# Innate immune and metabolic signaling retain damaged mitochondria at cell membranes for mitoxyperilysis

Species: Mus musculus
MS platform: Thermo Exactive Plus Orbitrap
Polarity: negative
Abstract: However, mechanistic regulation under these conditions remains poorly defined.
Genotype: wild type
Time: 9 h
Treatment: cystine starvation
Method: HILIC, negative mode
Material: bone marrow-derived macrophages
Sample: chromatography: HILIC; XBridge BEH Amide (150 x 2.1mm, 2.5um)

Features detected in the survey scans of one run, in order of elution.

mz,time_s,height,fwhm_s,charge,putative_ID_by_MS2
233.078,1099,2.3e6,11,-,
669.034,1099,2.0e6,9,1,
282.020,1099,1.8e6,11,-,
178.963,1099,1.6e6,9,-,
856.974,1099,1.4e6,9,1,
179.056,1104,2.9e7,9,1,
239.077,1104,8.5e6,9,1,C8H15O8-
362.051,1104,7.9e6,14,1,
78.959,1104,1.6e6,9,-,
161.046,1104,1.4e6,9,-,
384.033,1104,1.3e6,14,1,
333.059,1111,2.5e6,9,-,
445.053,1120,1.6e6,9,1,
326.170,1125,1.3e6,14,1,
300.001,1141,1.7e6,10,-,
60.017,1146,2.3e6,341,-,
307.114,1146,2.0e6,17,1,
389.118,1146,1.5e6,17,1,
318.511,1146,1.3e6,9,2,
408.003,1160,2.4e6,33,-,
304.018,1170,2.1e6,43,-,
490.006,1170,1.2e6,36,-,
222.015,1172,5.8e6,38,-,
326.000,1172,3.8e6,38,1,
140.012,1175,8.0e6,60,-,
78.959,1175,2.8e6,120,-,
305.068,1177,3.1e7,9,2,
316.060,1177,1.4e7,9,2,
327.051,1177,9.1e6,9,1,
611.146,1177,5.5e6,9,1,
333.029,1177,5.4e6,12,-,
633.128,1177,4.4e6,9,1,
677.093,1177,4.2e6,9,1,
344.019,1177,3.0e6,12,-,
655.110,1177,3.0e6,9,1,
306.066,1177,2.4e6,9,2,
334.026,1177,2.3e6,12,-,
368.052,1177,2.0e6,9,-,
260.136,1177,1.8e6,12,1,
759.097,1177,1.5e6,9,1,
327.552,1177,1.5e6,9,-,
345.017,1177,1.2e6,12,2,
274.152,1187,1.5e6,12,1,C10H20N5O4-
747.269,1189,2.7e6,17,1,
232.130,1194,3.2e6,15,1,C9H18N3O4-
314.133,1194,1.5e6,15,1,
273.157,1206,5.6e6,10,1,C11H21N4O4-
355.160,1206,1.7e6,12,1,
119.017,1211,1.2e6,34,-,
246.146,1213,3.2e6,15,1,C10H20N3O4-
260.136,1216,4.9e6,12,1,
746.286,1216,2.7e6,10,1,
216.135,1221,4.4e6,12,1,C9H18N3O3-
154.062,1221,2.0e6,99,1,histidine; C6H9N3O2 [M-H]-
168.043,1223,4.7e6,64,1,
242.080,1223,3.4e6,64,-,C7H17NO6P-
274.141,1226,1.6e6,25,1,
217.003,1233,2.3e6,15,1,
244.141,1236,3.4e6,15,1,C9H18N5O3-
232.130,1243,3.2e6,17,1,
494.673,1243,2.5e6,10,2,
273.157,1243,1.8e6,15,1,
202.120,1246,1.2e6,17,1,C8H16N3O3-
134.865,1248,2.4e6,67,-,
132.868,1248,2.4e6,72,-,
123.902,1248,1.5e6,82,-,
216.135,1251,1.2e7,15,1,
487.665,1251,3.9e6,10,2,
259.141,1260,1.7e6,15,1,C10H19N4O4-
452.189,1260,1.4e6,10,1,C17H30N3O11-
191.020,1283,1.2e6,47,1,Citric acid; C6H8O7 [M-H]-
614.243,1285,1.2e6,10,1,
458.662,1298,1.4e6,7,2,
202.120,1300,6.8e6,15,1,
503.180,1310,4.0e6,8,2,
125.900,1336,1.3e6,15,-,
134.865,1341,2.3e6,77,-,
145.098,1345,2.7e7,20,1,
131.083,1348,4.8e6,22,1,C5H11N2O2-
173.104,1350,1.3e7,22,1,C6H14N4O2 [M-H]-
323.146,1368,6.6e6,15,1,C12H23N2O8-
83.025,1395,1.8e6,67,-,
68.014,1408,1.4e6,85,-,
234.976,1428,5.3e6,192,1,
231.979,1428,1.6e6,187,-,
232.975,1455,8.7e6,163,1,
160.842,1470,1.7e6,117,-,
162.839,1473,1.6e6,120,1,
75.008,1545,6.8e6,168,-,
72.993,1545,1.3e6,171,-,
75.008,1659,6.9e6,153,-,
201.026,1689,1.0e7,125,1,
217.003,1847,5.0e6,383,-,
160.842,2001,3.8e6,13,-,
162.839,2001,3.5e6,13,1,
75.008,2327,7.7e6,774,-,
72.993,2327,1.5e6,927,-,
117.019,2445,1.2e6,1078,-,
293.176,2510,8.0e6,10,1,
98.025,2510,2.5e6,25,1,C4H4NO2-
